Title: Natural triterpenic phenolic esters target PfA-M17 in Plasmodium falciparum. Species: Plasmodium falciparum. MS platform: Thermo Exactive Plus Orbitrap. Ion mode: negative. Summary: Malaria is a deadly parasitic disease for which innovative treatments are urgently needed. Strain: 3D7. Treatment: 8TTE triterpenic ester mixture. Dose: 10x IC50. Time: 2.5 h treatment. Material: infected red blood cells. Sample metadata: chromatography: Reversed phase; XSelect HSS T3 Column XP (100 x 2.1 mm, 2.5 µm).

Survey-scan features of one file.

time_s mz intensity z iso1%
1214 408.310 5.3e5 - -
1214 846.619 4.2e5 - -
1215 533.430 4.0e6 1 32
1215 302.188 3.4e6 1 21
1215 818.589 2.9e6 1 49
1215 435.285 2.6e6 1 24
1215 473.277 2.2e6 1 27
1215 313.249 1.8e6 1 15
1215 416.264 1.5e6 - -
1215 252.160 1.3e6 - -
1215 310.238 1.1e6 - -
1215 444.306 6.2e5 - -
1215 593.524 5.2e5 - -
1215 375.258 4.8e5 - -
1215 345.230 3.0e6 1 20
1215 403.295 6.0e5 - -
1215 362.252 5.0e5 - -
1215 336.213 4.4e5 - -
1216 373.261 1.3e6 - -
1216 553.420 8.4e5 1 42
1216 347.209 6.3e5 - -
1216 622.477 5.6e5 - -
1216 537.425 4.7e6 1 32
1216 463.316 3.7e6 1 28
1216 371.254 2.8e6 - -
1216 570.446 2.1e6 1 35
1216 387.285 1.9e6 1 20
1216 450.345 9.8e5 - -
1216 580.467 8.9e5 - -
1216 474.389 7.5e5 - -
1216 640.488 7.2e5 1 44
1216 360.252 5.6e5 - -
1216 459.367 4.8e5 - -
1216 708.514 4.2e5 - -
1217 350.232 2.6e6 - -
1217 624.493 1.9e6 1 39
1217 376.230 1.1e6 - -
1217 439.272 1.0e6 - -
1217 326.241 8.0e5 - -
1217 401.264 7.8e5 - -
1217 375.234 4.9e5 - -
1218 334.237 2.1e6 1 21
1219 619.434 3.1e6 1 32
1219 326.305 2.4e6 - -
1219 375.264 2.0e6 1 24
1219 422.290 1.3e6 1 24
1219 329.243 1.2e6 1 17
1219 410.301 7.4e5 - -
1219 407.267 5.6e5 - -
1219 415.307 5.4e5 - -
1219 383.327 4.8e5 - -
1219 410.290 4.5e5 - -
1219 703.455 4.3e5 - -
1219 433.246 1.2e6 1 24
1219 346.201 1.1e6 1 23
1219 399.257 9.7e5 - -
1220 484.410 1.6e6 1 30
1220 416.300 4.5e5 - -
1220 266.147 4.2e5 - -
1220 443.384 5.5e5 - -
1222 333.230 4.2e6 - -
1222 335.227 1.3e6 1 20
1222 466.363 1.2e6 1 27
1222 332.222 4.6e6 1 16
1222 461.301 1.6e6 1 28
1222 423.285 1.2e6 1 26
1222 250.180 1.1e6 - -
1222 368.198 7.5e5 - -
1222 414.332 5.9e5 - -
1222 420.274 4.4e5 - -
1223 302.232 3.2e6 1 18
1223 340.212 2.3e6 1 18
1223 375.241 1.9e6 1 19
1223 320.222 1.5e6 1 20
1223 465.295 1.4e6 1 31
1223 568.540 1.2e6 1 33
1223 267.207 9.8e5 - -
1223 525.425 4.8e5 - -
1223 381.311 4.5e5 - -
1223 369.311 4.4e5 - -
1223 331.259 4.3e5 - -
1223 349.248 2.2e6 1 20
1223 437.337 1.8e6 1 31
1223 308.222 1.3e6 1 20
1223 279.243 9.0e5 - -
1223 638.509 4.5e5 - -
1224 297.152 1.4e6 1 16
1224 263.164 1.1e6 1 16
1224 424.342 9.7e5 1 29
1224 694.535 7.9e5 1 42
1224 364.259 6.2e5 - -
1224 710.530 5.5e5 1 43
1224 680.519 5.3e5 - -
1225 341.280 1.8e6 1 21
1225 446.272 8.0e5 - -
1225 451.353 7.8e5 1 26
1225 640.488 4.9e5 - -
1225 265.180 4.4e5 - -
1225 401.300 3.9e6 1 23
1225 298.238 1.1e6 1 17
1225 377.256 6.3e5 - -
1225 400.269 5.5e5 - -
1226 269.211 7.7e5 - -
1227 343.295 4.6e6 1 21
1227 368.243 3.2e6 1 21
1228 404.219 5.7e5 - -
1228 397.306 3.3e6 1 23
1228 254.248 8.4e5 - -
1228 436.269 4.2e5 - -
1229 407.290 2.4e6 1 26
1229 373.261 1.3e6 1 19
1229 393.347 1.1e6 1 28
1229 467.311 1.0e6 1 31
1229 537.389 7.0e5 1 30
1229 443.267 5.3e5 - -
1229 457.400 4.6e5 - -
1229 425.337 3.6e6 1 27
1229 414.296 2.0e6 1 23
1229 455.420 1.7e6 1 28
1229 401.256 1.4e6 1 23
1229 371.326 1.0e6 1 19
1229 320.199 7.2e5 - -
1229 427.235 6.7e5 - -
1229 428.264 5.5e5 - -
1229 310.238 5.4e5 - -
1229 475.316 4.3e5 - -
1230 365.280 3.6e6 1 23
1230 355.295 1.7e6 1 22
1230 479.311 8.0e5 - -
1231 447.306 5.9e5 - -
1231 346.238 5.2e5 - -
1231 439.272 4.7e5 - -
1231 447.322 4.6e5 - -
1232 438.357 3.0e6 1 28
1232 481.399 1.2e6 - -
1232 403.272 8.1e5 - -
1232 305.175 7.0e5 - -
1232 535.373 6.1e5 1 29
1232 479.384 4.9e5 - -
1232 367.295 9.6e5 - -
1233 387.285 1.6e6 1 23
1233 327.264 4.9e5 - -
1233 363.241 4.5e5 - -
1233 300.217 1.5e6 1 19
1233 322.238 1.1e6 1 20
1234 346.259 3.8e6 1 20
1234 416.264 1.4e6 1 27
1234 366.264 8.3e5 1 22
1234 477.332 7.4e5 1 29
1234 407.267 5.9e5 - -
1234 454.327 8.1e5 1 27
1234 473.277 5.6e5 1 26
1234 333.239 4.9e5 - -
1236 271.227 6.9e5 - -
1236 461.322 4.7e5 1 33
1236 309.173 1.3e6 1 15
1236 256.191 1.0e6 1 15
1236 491.347 5.6e5 1 32
1236 634.150 4.4e5 - -
1237 523.373 4.2e6 1 33
1237 414.332 3.2e6 1 26
1237 370.259 2.5e6 1 21
1237 383.290 2.4e6 1 23
1237 390.288 1.7e6 - -
1237 354.311 1.6e6 1 23
1237 262.180 1.5e6 1 15
1237 676.160 1.1e6 1 37
1237 307.238 1.1e6 1 20
1237 403.236 1.1e6 1 19
1237 476.384 1.1e6 1 32
1237 392.243 9.0e5 1 19
1237 415.352 8.4e5 - -
1237 331.238 6.7e5 - -
1237 440.311 6.6e5 - -
1237 511.373 6.2e5 1 28
1237 454.335 5.6e5 - -
1237 392.285 4.9e5 - -
1237 389.256 3.1e6 1 19
1237 252.160 1.4e6 1 14
1237 368.262 6.3e5 - -
1237 447.358 5.9e5 - -
1237 485.277 4.9e5 - -
1237 333.254 4.7e5 - -
1238 449.301 1.7e6 1 29
1238 411.358 3.9e6 1 24
1238 269.222 2.8e6 1 18
1238 321.254 8.5e5 - -
1238 443.311 6.4e5 1 27
1239 348.253 2.6e6 1 22
1239 447.334 1.2e6 1 22
1239 459.298 1.2e6 1 25
1239 279.162 5.1e5 - -
1240 325.285 3.1e6 1 21
1240 361.262 3.0e6 1 22
1240 352.248 2.1e6 1 23
1240 388.225 1.2e6 1 19
1240 440.300 6.8e5 1 28
1241 386.290 4.4e6 1 21
1241 439.316 3.2e6 1 25
1241 445.306 1.1e6 - -
